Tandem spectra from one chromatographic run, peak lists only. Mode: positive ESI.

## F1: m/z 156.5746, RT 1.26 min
* 90.983 (9)
* 91.982 (6)
* 96.049 (5)
* 97.934 (5)
* 97.994 (45)
* 98.993 (6)
* 99.988 (5)
* 106.999 (100)
* 108.000 (5)
* 113.965 (5)
* 115.841 (5)
* 116.004 (100)
* 117.001 (11)
* 120.007 (5)
* 125.009 (18)
* 126.003 (5)
* 126.043 (7)
* 129.987 (5)
* 131.972 (5)
* 134.986 (5)
* 136.975 (7)
* 137.001 (28)
* 137.999 (8)
* 139.000 (10)
* 141.000 (5)
* 146.006 (48)
* 147.007 (6)
* 154.005 (7)

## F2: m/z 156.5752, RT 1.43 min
* 95.976 (7)
* 97.061 (7)
* 97.994 (41)
* 106.915 (7)
* 106.999 (100)
* 107.995 (30)
* 108.997 (7)
* 110.012 (9)
* 113.963 (35)
* 115.968 (7)
* 116.005 (99)
* 116.974 (19)
* 117.003 (24)
* 117.937 (8)
* 124.007 (8)
* 125.010 (19)
* 126.011 (7)
* 133.028 (8)
* 137.001 (40)
* 137.049 (7)
* 137.999 (12)
* 138.991 (7)
* 142.991 (9)
* 143.976 (7)
* 145.030 (7)
* 145.923 (7)
* 146.006 (40)
* 147.005 (12)

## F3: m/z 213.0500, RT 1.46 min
* 75.957 (4)
* 97.992 (15)
* 106.999 (26)
* 116.005 (13)
* 125.010 (6)
* 125.987 (10)
* 133.906 (4)
* 134.983 (6)
* 135.054 (5)
* 136.865 (4)
* 136.979 (5)
* 137.001 (58)
* 137.035 (4)
* 137.995 (5)
* 142.877 (5)
* 144.088 (6)
* 145.892 (5)
* 146.006 (100)
* 153.967 (4)
* 154.091 (5)
* 163.068 (4)
* 176.008 (29)
* 176.931 (4)
* 184.930 (4)
* 194.916 (4)
* 194.988 (4)
* 195.918 (4)
* 197.003 (5)

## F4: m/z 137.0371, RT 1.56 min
* 90.981 (12)
* 97.994 (65)
* 98.986 (8)
* 99.000 (9)
* 99.988 (9)
* 106.999 (100)
* 108.001 (10)
* 108.026 (8)
* 109.008 (9)
* 110.972 (8)
* 115.871 (14)
* 116.004 (92)
* 116.932 (7)
* 120.002 (11)
* 121.039 (10)
* 123.994 (10)
* 125.010 (11)
* 134.946 (8)
* 135.092 (11)

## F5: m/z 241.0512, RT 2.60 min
* 100.931 (7)
* 101.001 (6)
* 103.065 (6)
* 134.976 (6)
* 162.055 (7)
* 162.973 (100)
* 163.977 (10)
* 164.969 (11)
* 170.119 (6)
* 170.969 (6)
* 173.031 (8)
* 173.072 (6)
* 179.180 (6)
* 180.097 (5)
* 180.984 (43)
* 182.978 (7)
* 184.060 (6)
* 187.080 (5)
* 195.055 (5)
* 196.888 (7)
* 198.917 (8)
* 212.047 (7)
* 216.966 (6)
* 222.015 (6)
* 223.102 (6)
* 223.938 (7)
* 225.026 (6)
* 232.935 (7)

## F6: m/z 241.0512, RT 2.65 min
* 118.922 (7)
* 119.082 (7)
* 127.074 (7)
* 131.961 (8)
* 133.084 (10)
* 134.979 (6)
* 140.891 (7)
* 154.059 (6)
* 155.001 (10)
* 162.973 (100)
* 165.091 (7)
* 166.054 (7)
* 174.983 (8)
* 180.942 (7)
* 180.983 (33)
* 182.116 (6)
* 182.998 (9)
* 184.068 (7)
* 185.009 (9)
* 185.075 (8)
* 188.981 (7)
* 192.118 (8)
* 195.174 (7)
* 197.184 (7)
* 209.073 (8)
* 234.051 (7)
* 239.088 (12)
* 239.134 (10)

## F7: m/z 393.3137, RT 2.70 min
* 149.025 (54)
* 167.032 (100)
* 167.076 (54)
* 173.064 (64)
* 191.071 (54)
* 200.086 (55)
* 202.123 (56)
* 211.126 (54)
* 231.129 (52)
* 236.998 (56)
* 239.005 (61)
* 255.984 (62)
* 268.006 (65)
* 295.101 (54)
* 297.118 (68)
* 313.854 (63)
* 314.036 (61)
* 315.033 (55)
* 315.064 (60)
* 316.847 (52)
* 317.020 (83)
* 325.196 (57)
* 347.136 (54)
* 357.099 (55)
* 361.041 (54)
* 374.938 (65)
* 375.925 (55)
* 391.098 (57)

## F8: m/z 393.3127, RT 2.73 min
* 130.073 (58)
* 149.023 (100)
* 153.050 (53)
* 161.061 (74)
* 167.075 (71)
* 174.902 (61)
* 180.068 (64)
* 189.986 (64)
* 191.107 (66)
* 202.976 (55)
* 211.083 (78)
* 227.089 (74)
* 228.032 (67)
* 243.086 (62)
* 257.045 (61)
* 259.107 (62)
* 263.074 (55)
* 267.083 (55)
* 267.138 (63)
* 277.104 (59)
* 307.163 (55)
* 311.999 (84)
* 314.129 (68)
* 315.097 (61)
* 317.155 (63)
* 317.243 (54)
* 326.147 (67)
* 351.148 (55)

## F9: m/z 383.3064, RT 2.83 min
* 130.086 (13)
* 133.088 (21)
* 167.071 (24)
* 195.098 (29)
* 201.081 (13)
* 223.091 (33)
* 230.962 (14)
* 231.144 (15)
* 249.072 (22)
* 265.147 (17)
* 281.182 (13)
* 298.178 (16)
* 305.072 (13)
* 306.206 (17)
* 307.153 (15)
* 308.977 (13)
* 309.181 (16)
* 311.161 (18)
* 336.202 (13)
* 337.160 (45)
* 345.116 (13)
* 347.188 (22)
* 359.783 (13)
* 365.191 (16)
* 366.239 (17)
* 381.152 (41)
* 381.190 (100)
* 381.218 (37)

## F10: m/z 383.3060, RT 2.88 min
* 135.079 (21)
* 155.066 (12)
* 167.070 (15)
* 193.015 (14)
* 195.099 (22)
* 203.069 (15)
* 205.084 (12)
* 207.104 (15)
* 211.090 (13)
* 221.076 (12)
* 223.094 (50)
* 224.098 (28)
* 231.105 (15)
* 247.127 (12)
* 251.127 (25)
* 280.123 (13)
* 305.073 (14)
* 306.133 (14)
* 335.181 (13)
* 337.160 (44)
* 338.164 (13)
* 345.166 (13)
* 347.176 (13)
* 348.195 (12)
* 365.191 (19)
* 366.197 (18)
* 381.186 (100)
* 381.222 (62)

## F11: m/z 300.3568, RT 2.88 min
* 96.019 (31)
* 111.042 (51)
* 134.953 (33)
* 140.143 (100)
* 149.096 (27)
* 151.041 (31)
* 151.114 (38)
* 154.998 (26)
* 159.050 (32)
* 169.018 (29)
* 171.120 (28)
* 184.092 (31)
* 210.067 (29)
* 215.117 (31)
* 221.091 (29)
* 235.167 (44)
* 237.081 (28)
* 238.046 (26)
* 239.103 (33)
* 247.126 (29)
* 250.730 (28)
* 263.726 (30)
* 264.794 (32)
* 265.143 (35)
* 275.197 (51)
* 278.102 (32)
* 280.153 (46)
* 281.135 (29)

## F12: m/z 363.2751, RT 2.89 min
* 51.941 (34)
* 91.942 (34)
* 107.046 (34)
* 119.050 (34)
* 121.100 (33)
* 125.095 (37)
* 135.080 (35)
* 145.099 (39)
* 157.099 (48)
* 177.098 (32)
* 190.969 (32)
* 195.147 (42)
* 219.143 (38)
* 221.085 (100)
* 239.099 (36)
* 245.089 (39)
* 247.079 (36)
* 247.131 (32)
* 255.074 (36)
* 263.132 (34)
* 267.120 (36)
* 279.159 (36)
* 288.119 (43)
* 289.089 (40)
* 289.173 (34)
* 305.072 (34)
* 308.026 (33)
* 309.202 (50)

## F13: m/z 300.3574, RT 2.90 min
* 60.925 (56)
* 103.053 (51)
* 111.043 (96)
* 124.080 (62)
* 137.023 (56)
* 140.141 (100)
* 145.049 (56)
* 161.099 (69)
* 175.109 (63)
* 199.015 (54)
* 209.152 (59)
* 212.064 (57)
* 220.089 (51)
* 223.093 (98)
* 235.108 (62)
* 235.168 (56)
* 239.097 (60)
* 239.171 (68)
* 240.086 (52)
* 251.101 (58)
* 263.100 (62)
* 263.129 (63)
* 264.236 (56)
* 265.143 (56)
* 266.152 (59)
* 279.035 (54)
* 282.195 (55)
* 285.063 (56)

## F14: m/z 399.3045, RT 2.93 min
* 125.119 (19)
* 145.092 (20)
* 153.054 (18)
* 195.097 (61)
* 207.097 (36)
* 209.081 (19)
* 221.114 (34)
* 225.103 (19)
* 226.826 (18)
* 227.069 (22)
* 231.101 (20)
* 239.092 (24)
* 251.125 (19)
* 267.118 (33)
* 295.150 (26)
* 307.153 (57)
* 323.142 (19)
* 333.131 (24)
* 351.178 (28)
* 353.158 (29)
* 354.166 (18)
* 365.188 (45)
* 380.188 (18)
* 381.184 (18)
* 397.142 (19)
* 397.183 (100)
* 397.210 (80)
* 397.735 (21)

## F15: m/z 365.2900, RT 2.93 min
* 125.077 (31)
* 128.066 (38)
* 131.077 (27)
* 151.011 (31)
* 159.078 (36)
* 163.072 (49)
* 163.113 (32)
* 166.064 (28)
* 171.105 (27)
* 186.095 (35)
* 195.140 (29)
* 196.921 (29)
* 201.126 (42)
* 211.059 (36)
* 229.077 (37)
* 229.100 (27)
* 231.138 (27)
* 235.096 (29)
* 267.084 (61)
* 285.188 (29)
* 289.072 (39)
* 301.109 (29)
* 307.082 (37)
* 313.179 (31)
* 329.177 (47)
* 345.167 (27)
* 347.184 (62)
* 363.179 (100)

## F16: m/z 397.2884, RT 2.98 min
* 107.050 (52)
* 156.090 (45)
* 161.056 (49)
* 165.050 (47)
* 181.084 (54)
* 185.096 (45)
* 195.097 (58)
* 207.100 (75)
* 209.113 (64)
* 221.113 (57)
* 225.076 (97)
* 225.100 (76)
* 229.072 (80)
* 249.113 (56)
* 279.126 (61)
* 279.165 (45)
* 305.155 (50)
* 331.110 (48)
* 334.100 (46)
* 339.146 (60)
* 345.185 (48)
* 351.137 (70)
* 353.160 (84)
* 363.182 (98)
* 377.175 (57)
* 379.164 (46)
* 395.170 (100)
* 395.205 (83)

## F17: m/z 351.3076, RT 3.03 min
* 109.029 (8)
* 119.048 (8)
* 121.062 (12)
* 121.104 (10)
* 122.071 (8)
* 123.087 (8)
* 135.011 (8)
* 138.101 (8)
* 158.844 (7)
* 166.077 (7)
* 168.109 (8)
* 172.191 (8)
* 187.077 (8)
* 187.115 (7)
* 191.105 (8)
* 203.107 (8)
* 223.072 (7)
* 233.075 (12)
* 237.074 (7)
* 253.193 (7)
* 265.072 (8)
* 277.151 (9)
* 277.181 (10)
* 287.157 (7)
* 316.188 (7)
* 325.217 (8)
* 333.172 (8)
* 349.198 (100)

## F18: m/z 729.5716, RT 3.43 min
* 91.051 (8)
* 195.052 (9)
* 207.099 (34)
* 215.060 (9)
* 218.102 (11)
* 229.079 (56)
* 230.086 (8)
* 261.143 (11)
* 262.141 (8)
* 277.112 (8)
* 323.117 (9)
* 347.190 (8)
* 353.161 (13)
* 359.182 (9)
* 360.187 (9)
* 365.193 (56)
* 366.193 (13)
* 369.164 (9)
* 374.212 (11)
* 379.206 (9)
* 385.160 (9)
* 387.175 (100)
* 388.176 (33)
* 389.186 (11)
* 391.209 (25)
* 403.135 (8)
* 407.206 (11)
* 407.246 (9)

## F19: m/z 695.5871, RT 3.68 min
* 207.099 (28)
* 208.099 (7)
* 222.120 (11)
* 224.066 (11)
* 238.083 (7)
* 241.074 (7)
* 255.093 (8)
* 263.126 (6)
* 331.182 (10)
* 333.206 (12)
* 347.181 (7)
* 349.198 (7)
* 350.198 (6)
* 351.214 (100)
* 352.216 (19)
* 353.190 (7)
* 353.225 (7)
* 365.193 (58)
* 365.238 (6)
* 366.194 (17)
* 366.199 (13)
* 367.207 (25)
* 368.211 (10)
* 373.197 (6)
* 379.205 (9)
* 383.209 (6)
* 389.192 (13)
* 411.169 (6)

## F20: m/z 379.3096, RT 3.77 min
* 109.029 (24)
* 111.092 (23)
* 137.095 (28)
* 167.032 (22)
* 167.086 (26)
* 177.091 (25)
* 193.080 (22)
* 195.079 (25)
* 217.057 (25)
* 220.140 (23)
* 221.118 (47)
* 233.114 (23)
* 233.141 (24)
* 235.129 (100)
* 247.127 (30)
* 247.170 (23)
* 263.120 (41)
* 265.141 (43)
* 266.137 (23)
* 267.157 (33)
* 290.185 (48)
* 297.107 (28)
* 303.160 (28)
* 304.155 (33)
* 333.164 (26)
* 343.247 (26)
* 377.190 (63)
* 377.225 (48)

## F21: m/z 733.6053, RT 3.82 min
* 191.067 (8)
* 197.044 (6)
* 207.100 (20)
* 213.049 (8)
* 219.098 (6)
* 221.113 (10)
* 223.062 (7)
* 229.079 (12)
* 231.099 (7)
* 237.077 (7)
* 243.095 (7)
* 245.112 (12)
* 247.126 (7)
* 251.090 (6)
* 255.092 (7)
* 289.139 (8)
* 303.117 (12)
* 339.184 (8)
* 355.182 (10)
* 361.199 (7)
* 367.208 (62)
* 368.214 (11)
* 387.173 (7)
* 389.192 (100)
* 390.196 (33)
* 391.204 (13)
* 393.225 (7)
* 395.200 (21)

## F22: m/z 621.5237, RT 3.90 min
* 159.003 (11)
* 163.004 (8)
* 168.964 (8)
* 184.006 (8)
* 203.033 (8)
* 228.153 (8)
* 229.073 (11)
* 239.134 (12)
* 265.958 (8)
* 273.111 (8)
* 275.157 (8)
* 277.111 (8)
* 283.125 (12)
* 289.096 (11)
* 295.122 (11)
* 301.177 (9)
* 310.665 (8)
* 311.184 (16)
* 312.185 (9)
* 315.155 (22)
* 327.156 (8)
* 331.189 (9)
* 333.164 (100)
* 333.197 (19)
* 334.169 (24)
* 335.214 (27)
* 336.224 (17)
* 615.344 (13)

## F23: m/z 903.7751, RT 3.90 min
* 105.004 (10)
* 140.985 (50)
* 157.943 (11)
* 158.993 (23)
* 165.130 (11)
* 177.012 (10)
* 223.126 (10)
* 233.115 (14)
* 234.139 (11)
* 242.069 (11)
* 249.121 (10)
* 251.130 (21)
* 252.137 (11)
* 277.110 (29)
* 280.143 (14)
* 287.155 (10)
* 295.124 (16)
* 296.117 (15)
* 297.131 (13)
* 313.129 (18)
* 315.149 (19)
* 323.136 (12)
* 327.150 (15)
* 503.264 (12)
* 614.355 (12)
* 615.339 (100)
* 616.346 (52)
* 617.350 (19)

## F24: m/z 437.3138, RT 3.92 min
* 131.046 (32)
* 141.075 (21)
* 141.162 (22)
* 148.000 (21)
* 153.055 (45)
* 161.089 (22)
* 165.053 (50)
* 166.995 (28)
* 169.013 (24)
* 179.067 (31)
* 190.099 (23)
* 221.082 (21)
* 233.115 (44)
* 235.090 (30)
* 241.040 (23)
* 259.136 (33)
* 261.146 (44)
* 273.113 (27)
* 277.102 (54)
* 291.120 (63)
* 319.147 (66)
* 343.126 (21)
* 347.190 (23)
* 359.225 (23)
* 363.218 (29)
* 385.196 (27)
* 403.208 (100)
* 404.216 (32)

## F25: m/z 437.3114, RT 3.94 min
* 111.048 (16)
* 133.028 (16)
* 147.144 (18)
* 151.036 (23)
* 157.985 (14)
* 165.047 (33)
* 165.106 (15)
* 166.995 (25)
* 191.065 (18)
* 213.068 (14)
* 219.096 (21)
* 229.052 (15)
* 229.082 (15)
* 236.099 (14)
* 238.077 (15)
* 239.125 (14)
* 272.178 (14)
* 277.105 (28)
* 289.136 (16)
* 291.118 (66)
* 319.148 (21)
* 325.149 (15)
* 331.194 (15)
* 349.122 (18)
* 350.128 (22)
* 387.199 (19)
* 401.207 (25)
* 403.211 (100)

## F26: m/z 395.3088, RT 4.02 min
* 135.041 (10)
* 137.054 (15)
* 179.069 (13)
* 191.100 (13)
* 205.082 (22)
* 209.108 (10)
* 220.143 (8)
* 221.114 (47)
* 235.130 (100)
* 236.133 (28)
* 237.134 (8)
* 251.124 (9)
* 264.132 (12)
* 265.141 (57)
* 281.136 (12)
* 287.162 (12)
* 288.168 (8)
* 289.180 (35)
* 290.179 (14)
* 317.170 (10)
* 318.178 (10)
* 347.183 (48)
* 348.185 (14)
* 359.219 (16)
* 361.235 (9)
* 370.199 (11)
* 379.184 (9)
* 393.225 (28)

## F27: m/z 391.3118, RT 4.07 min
* 123.074 (14)
* 137.056 (10)
* 151.038 (15)
* 151.112 (13)
* 153.052 (14)
* 191.066 (100)
* 192.071 (18)
* 199.073 (15)
* 205.099 (12)
* 221.157 (12)
* 235.128 (66)
* 247.129 (12)
* 264.124 (10)
* 265.140 (13)
* 270.121 (12)
* 276.161 (13)
* 285.106 (18)
* 287.162 (20)
* 288.129 (15)
* 303.119 (65)
* 304.126 (12)
* 311.180 (23)
* 314.232 (10)
* 329.170 (13)
* 347.184 (39)
* 348.153 (14)
* 357.204 (35)
* 359.223 (14)

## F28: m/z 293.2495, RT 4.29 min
* 76.023 (20)
* 91.057 (21)
* 109.100 (32)
* 123.040 (18)
* 127.054 (22)
* 139.064 (19)
* 140.105 (18)
* 145.107 (32)
* 149.093 (20)
* 160.134 (90)
* 163.111 (39)
* 163.149 (37)
* 165.127 (36)
* 171.100 (35)
* 181.124 (21)
* 201.118 (21)
* 232.019 (18)
* 239.806 (20)
* 261.143 (28)
* 261.192 (18)
* 273.219 (35)
* 274.190 (21)
* 275.189 (18)
* 275.217 (20)
* 276.059 (18)
* 277.224 (48)
* 291.155 (100)
* 291.196 (55)

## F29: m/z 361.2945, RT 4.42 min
* 165.022 (13)
* 187.071 (20)
* 188.085 (12)
* 195.101 (12)
* 205.085 (13)
* 206.126 (18)
* 217.115 (12)
* 221.114 (100)
* 222.117 (12)
* 235.132 (14)
* 239.122 (12)
* 249.125 (15)
* 273.143 (16)
* 274.151 (14)
* 275.154 (15)
* 276.164 (20)
* 277.136 (14)
* 287.155 (15)
* 295.173 (12)
* 304.155 (12)
* 317.173 (15)
* 329.168 (21)
* 331.195 (12)
* 341.165 (15)
* 345.196 (17)
* 346.215 (13)
* 359.176 (17)
* 359.211 (22)

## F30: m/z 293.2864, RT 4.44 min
* 139.073 (29)
* 139.125 (29)
* 149.096 (54)
* 151.109 (46)
* 158.965 (46)
* 160.134 (58)
* 161.092 (33)
* 169.067 (32)
* 183.114 (30)
* 183.200 (32)
* 184.128 (32)
* 187.112 (33)
* 189.122 (29)
* 193.084 (100)
* 205.139 (31)
* 221.152 (30)
* 222.157 (31)
* 223.141 (38)
* 227.117 (36)
* 233.190 (30)
* 239.725 (32)
* 249.185 (31)
* 254.211 (46)
* 273.183 (39)
* 273.246 (31)
* 274.224 (32)
* 291.153 (62)
* 291.193 (96)

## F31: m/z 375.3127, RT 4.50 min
* 95.047 (8)
* 109.067 (9)
* 118.850 (9)
* 127.106 (8)
* 133.028 (7)
* 133.097 (7)
* 135.083 (7)
* 136.044 (7)
* 151.070 (8)
* 158.068 (8)
* 165.145 (9)
* 171.096 (9)
* 175.081 (8)
* 181.119 (7)
* 193.087 (14)
* 205.080 (20)
* 209.111 (12)
* 221.114 (100)
* 275.161 (21)
* 277.144 (7)
* 293.217 (8)
* 295.188 (11)
* 301.144 (8)
* 333.167 (62)
* 343.188 (8)
* 345.204 (26)
* 361.200 (7)
* 373.244 (7)

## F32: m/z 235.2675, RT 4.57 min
* 96.087 (9)
* 97.876 (9)
* 97.997 (9)
* 105.012 (10)
* 110.104 (15)
* 111.115 (9)
* 119.085 (24)
* 121.099 (13)
* 133.098 (13)
* 134.111 (10)
* 141.127 (9)
* 147.114 (11)
* 148.075 (9)
* 161.132 (20)
* 163.060 (11)
* 175.146 (20)
* 185.133 (9)
* 189.162 (21)
* 191.178 (15)
* 195.060 (9)
* 197.042 (9)
* 201.092 (9)
* 202.203 (10)
* 210.968 (9)
* 213.079 (10)
* 217.194 (100)
* 218.197 (12)
* 223.096 (10)

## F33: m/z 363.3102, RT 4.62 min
* 133.062 (14)
* 167.988 (11)
* 179.100 (15)
* 180.109 (18)
* 190.101 (11)
* 195.100 (12)
* 207.098 (16)
* 211.118 (14)
* 218.131 (11)
* 221.115 (76)
* 233.150 (20)
* 236.135 (17)
* 248.138 (17)
* 259.164 (13)
* 261.143 (37)
* 273.185 (16)
* 274.154 (19)
* 275.158 (35)
* 276.171 (100)
* 277.176 (37)
* 307.142 (13)
* 308.169 (16)
* 317.166 (12)
* 345.202 (46)
* 346.210 (36)
* 347.211 (24)
* 361.196 (73)
* 361.234 (12)

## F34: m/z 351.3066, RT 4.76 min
* 122.935 (9)
* 135.051 (13)
* 137.065 (11)
* 148.087 (10)
* 166.093 (16)
* 168.045 (9)
* 179.063 (11)
* 179.100 (16)
* 181.083 (12)
* 195.098 (100)
* 196.104 (50)
* 213.110 (9)
* 215.077 (9)
* 221.118 (17)
* 229.072 (9)
* 242.079 (11)
* 249.110 (18)
* 251.130 (23)
* 277.215 (10)
* 284.275 (9)
* 295.285 (9)
* 318.230 (10)
* 319.065 (11)
* 319.186 (9)
* 337.123 (15)
* 347.228 (10)
* 349.187 (9)
* 349.234 (57)

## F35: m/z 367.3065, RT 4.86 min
* 107.010 (18)
* 151.069 (16)
* 165.087 (23)
* 166.094 (22)
* 169.078 (14)
* 191.104 (18)
* 194.124 (24)
* 195.096 (16)
* 200.103 (13)
* 207.100 (18)
* 221.114 (63)
* 222.118 (14)
* 227.093 (13)
* 233.116 (22)
* 237.076 (22)
* 237.142 (13)
* 247.134 (21)
* 250.117 (15)
* 251.124 (63)
* 265.141 (26)
* 279.117 (25)
* 291.193 (26)
* 293.209 (13)
* 330.214 (32)
* 331.222 (15)
* 347.216 (20)
* 348.228 (24)
* 365.228 (100)

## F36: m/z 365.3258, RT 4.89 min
* 133.063 (22)
* 141.899 (22)
* 149.060 (25)
* 150.060 (19)
* 165.092 (20)
* 176.096 (19)
* 179.100 (24)
* 193.082 (24)
* 205.119 (26)
* 209.989 (21)
* 221.113 (100)
* 222.122 (31)
* 223.133 (24)
* 231.131 (27)
* 235.132 (27)
* 236.137 (36)
* 250.145 (21)
* 251.129 (37)
* 265.141 (25)
* 276.166 (24)
* 277.143 (47)
* 281.100 (21)
* 286.305 (23)
* 305.169 (23)
* 315.142 (20)
* 330.221 (43)
* 347.216 (24)
* 363.215 (90)

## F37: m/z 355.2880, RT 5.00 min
* 123.118 (39)
* 146.053 (39)
* 155.103 (34)
* 165.068 (38)
* 170.117 (32)
* 185.117 (36)
* 193.125 (30)
* 204.094 (39)
* 207.100 (60)
* 209.112 (46)
* 215.059 (30)
* 229.069 (53)
* 231.125 (31)
* 235.067 (42)
* 237.110 (32)
* 243.079 (31)
* 245.019 (34)
* 277.136 (47)
* 279.191 (70)
* 288.919 (31)
* 292.158 (30)
* 307.153 (74)
* 307.189 (32)
* 313.121 (34)
* 317.846 (31)
* 325.179 (100)
* 339.178 (31)
* 353.214 (53)

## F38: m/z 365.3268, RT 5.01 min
* 69.027 (11)
* 119.087 (10)
* 120.055 (9)
* 139.080 (10)
* 151.072 (10)
* 151.114 (10)
* 179.102 (15)
* 188.817 (11)
* 195.098 (100)
* 196.102 (18)
* 199.083 (9)
* 209.112 (9)
* 211.063 (13)
* 217.090 (11)
* 219.102 (10)
* 219.137 (9)
* 221.112 (21)
* 222.121 (13)
* 223.200 (10)
* 230.080 (9)
* 235.130 (17)
* 236.137 (17)
* 237.141 (10)
* 277.140 (45)
* 321.086 (12)
* 341.134 (11)
* 343.177 (19)
* 363.209 (12)

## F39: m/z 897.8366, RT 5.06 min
* 195.067 (5)
* 211.063 (53)
* 212.065 (7)
* 217.075 (6)
* 225.075 (9)
* 229.073 (47)
* 230.077 (8)
* 247.084 (26)
* 307.158 (63)
* 308.162 (9)
* 325.168 (74)
* 326.171 (15)
* 327.173 (6)
* 331.184 (22)
* 341.163 (6)
* 343.178 (37)
* 344.182 (10)
* 383.170 (29)
* 384.174 (13)
* 479.267 (30)
* 480.269 (21)
* 481.265 (6)
* 575.356 (8)
* 611.382 (100)
* 612.384 (29)
* 613.390 (8)
* 615.372 (10)
* 617.400 (12)

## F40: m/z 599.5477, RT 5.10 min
* 104.100 (8)
* 150.101 (6)
* 151.102 (7)
* 166.095 (8)
* 200.038 (7)
* 207.102 (18)
* 208.098 (12)
* 208.133 (7)
* 221.186 (6)
* 247.079 (6)
* 264.868 (7)
* 292.172 (7)
* 292.197 (9)
* 297.165 (7)
* 307.188 (9)
* 309.204 (48)
* 310.207 (100)
* 311.205 (17)
* 312.199 (6)
* 312.983 (7)
* 313.173 (27)
* 314.180 (7)
* 315.141 (7)
* 332.190 (7)
* 342.204 (7)
* 363.070 (6)
* 445.299 (8)
* 480.272 (7)

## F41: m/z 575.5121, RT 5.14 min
* 124.053 (4)
* 173.817 (4)
* 207.099 (9)
* 208.107 (4)
* 225.050 (3)
* 230.249 (4)
* 269.160 (4)
* 282.055 (3)
* 289.106 (4)
* 289.161 (4)
* 291.192 (100)
* 292.195 (26)
* 293.211 (4)
* 294.230 (3)
* 309.202 (21)
* 309.243 (5)
* 310.207 (4)
* 345.200 (3)
* 465.283 (4)
* 479.310 (3)
* 490.513 (4)
* 515.397 (3)

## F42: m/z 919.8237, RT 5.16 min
* 217.077 (14)
* 229.078 (24)
* 235.047 (13)
* 264.205 (12)
* 275.045 (15)
* 313.178 (18)
* 325.167 (16)
* 347.157 (29)
* 349.167 (22)
* 383.170 (15)
* 385.936 (13)
* 387.118 (13)
* 405.154 (30)
* 406.153 (21)
* 423.199 (17)
* 432.151 (14)
* 445.147 (16)
* 492.273 (13)
* 501.246 (34)
* 513.249 (14)
* 522.309 (14)
* 597.350 (17)
* 615.357 (14)
* 633.363 (100)
* 634.370 (56)
* 639.381 (51)
* 677.976 (20)
* 789.987 (20)

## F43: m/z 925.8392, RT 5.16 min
* 195.098 (8)
* 211.063 (11)
* 217.085 (8)
* 223.078 (8)
* 228.087 (9)
* 229.080 (19)
* 248.919 (10)
* 257.080 (8)
* 313.172 (39)
* 314.175 (11)
* 325.178 (13)
* 328.798 (9)
* 331.185 (17)
* 349.178 (12)
* 353.166 (14)
* 355.186 (11)
* 357.149 (9)
* 367.184 (9)
* 537.272 (10)
* 538.969 (10)
* 586.951 (8)
* 619.188 (9)
* 639.380 (45)
* 640.386 (15)
* 677.965 (11)
* 922.011 (100)
* 923.016 (33)
* 924.019 (11)

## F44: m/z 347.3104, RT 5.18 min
* 139.995 (51)
* 155.106 (64)
* 167.102 (48)
* 173.117 (46)
* 187.020 (50)
* 197.078 (45)
* 200.089 (47)
* 210.191 (41)
* 220.997 (41)
* 223.209 (73)
* 224.969 (53)
* 229.077 (42)
* 231.101 (42)
* 233.126 (43)
* 233.199 (41)
* 234.136 (51)
* 235.127 (60)
* 249.106 (40)
* 250.113 (50)
* 256.083 (41)
* 263.181 (48)
* 267.198 (60)
* 299.213 (49)
* 307.161 (100)
* 325.166 (58)
* 327.194 (42)
* 345.169 (57)
* 345.205 (99)

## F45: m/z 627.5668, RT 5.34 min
* 151.038 (9)
* 184.041 (4)
* 207.093 (3)
* 221.150 (13)
* 229.071 (3)
* 272.954 (3)
* 307.185 (6)
* 321.197 (3)
* 322.200 (3)
* 323.158 (4)
* 325.161 (5)
* 325.199 (100)
* 326.203 (15)
* 327.197 (5)
* 341.157 (6)
* 343.187 (5)
* 344.177 (5)
* 412.230 (3)

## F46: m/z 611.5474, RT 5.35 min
* 97.093 (10)
* 151.032 (8)
* 169.013 (8)
* 177.120 (11)
* 207.100 (10)
* 211.063 (9)
* 221.155 (8)
* 247.089 (7)
* 251.105 (8)
* 277.175 (13)
* 281.908 (8)
* 286.770 (8)
* 293.175 (9)
* 307.186 (59)
* 308.189 (25)
* 309.205 (48)
* 310.204 (22)
* 311.209 (10)
* 319.075 (7)
* 324.228 (8)
* 325.197 (100)
* 326.202 (22)
* 327.205 (13)
* 328.195 (7)
* 455.166 (8)
* 570.082 (7)
* 577.307 (8)
* 593.007 (8)

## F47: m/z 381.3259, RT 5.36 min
* 87.108 (17)
* 180.148 (27)
* 181.086 (17)
* 187.071 (16)
* 197.114 (25)
* 207.096 (33)
* 209.114 (20)
* 221.115 (100)
* 222.116 (16)
* 227.123 (17)
* 235.127 (37)
* 249.147 (17)
* 261.143 (19)
* 263.129 (20)
* 293.134 (40)
* 294.146 (33)
* 296.213 (19)
* 315.198 (21)
* 320.195 (18)
* 333.166 (23)
* 345.206 (29)
* 347.221 (70)
* 347.300 (17)
* 348.219 (33)
* 349.219 (27)
* 362.259 (16)
* 363.222 (20)
* 379.209 (20)

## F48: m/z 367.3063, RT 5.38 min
* 97.882 (3)
* 121.025 (3)
* 135.078 (3)
* 165.022 (4)
* 166.099 (7)
* 179.105 (7)
* 179.142 (3)
* 179.822 (4)
* 184.103 (3)
* 192.107 (4)
* 195.099 (100)
* 196.101 (13)
* 201.041 (4)
* 207.099 (5)
* 211.061 (4)
* 221.112 (6)
* 221.148 (5)
* 222.184 (3)
* 235.123 (4)
* 247.096 (3)
* 283.015 (3)
* 289.147 (3)
* 289.214 (3)
* 291.189 (5)
* 309.204 (3)
* 311.662 (3)
* 365.226 (11)

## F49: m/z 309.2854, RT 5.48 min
* 105.067 (5)
* 111.079 (7)
* 123.115 (7)
* 133.102 (7)
* 149.092 (26)
* 175.110 (6)
* 179.065 (41)
* 180.070 (8)
* 181.073 (7)
* 192.143 (6)
* 193.081 (5)
* 195.101 (5)
* 195.136 (7)
* 207.099 (100)
* 208.099 (5)
* 219.137 (6)
* 221.154 (5)
* 230.952 (5)
* 235.130 (7)
* 244.792 (5)
* 273.105 (4)
* 276.213 (4)
* 277.215 (14)
* 279.237 (7)
* 282.152 (5)
* 291.219 (4)
* 307.186 (16)
* 307.219 (8)

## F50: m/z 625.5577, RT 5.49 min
* 109.065 (36)
* 149.086 (34)
* 163.004 (40)
* 229.082 (43)
* 232.929 (33)
* 275.118 (41)
* 308.163 (48)
* 315.117 (50)
* 321.204 (36)
* 325.199 (81)
* 331.191 (38)
* 341.196 (35)
* 351.044 (35)
* 367.210 (100)
* 371.166 (64)
* 371.222 (37)
* 417.239 (34)
* 449.791 (38)
* 462.253 (37)
* 501.174 (25)
* 522.454 (38)
* 565.119 (47)
* 573.384 (39)
* 587.010 (36)
* 623.309 (39)

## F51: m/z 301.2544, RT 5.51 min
* 118.077 (59)
* 119.009 (66)
* 123.118 (72)
* 126.913 (64)
* 133.101 (66)
* 143.005 (71)
* 173.012 (75)
* 173.112 (77)
* 185.122 (57)
* 187.022 (59)
* 190.091 (95)
* 195.102 (72)
* 197.078 (57)
* 207.167 (59)
* 215.976 (62)
* 235.130 (100)
* 251.196 (66)
* 258.282 (90)
* 258.908 (82)
* 259.273 (72)
* 264.778 (87)
* 265.251 (74)
* 281.146 (72)
* 288.159 (67)
* 291.129 (61)
* 299.165 (89)
* 299.685 (84)

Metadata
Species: Cyanobacteria
MS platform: maXis
Preparation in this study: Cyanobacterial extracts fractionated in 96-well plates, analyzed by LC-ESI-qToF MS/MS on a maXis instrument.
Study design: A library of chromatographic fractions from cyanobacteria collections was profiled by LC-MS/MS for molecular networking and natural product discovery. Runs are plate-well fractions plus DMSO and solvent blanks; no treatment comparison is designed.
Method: LC-ESI-qToF MS/MS, maXis
Study: Cyanobacteria
Repository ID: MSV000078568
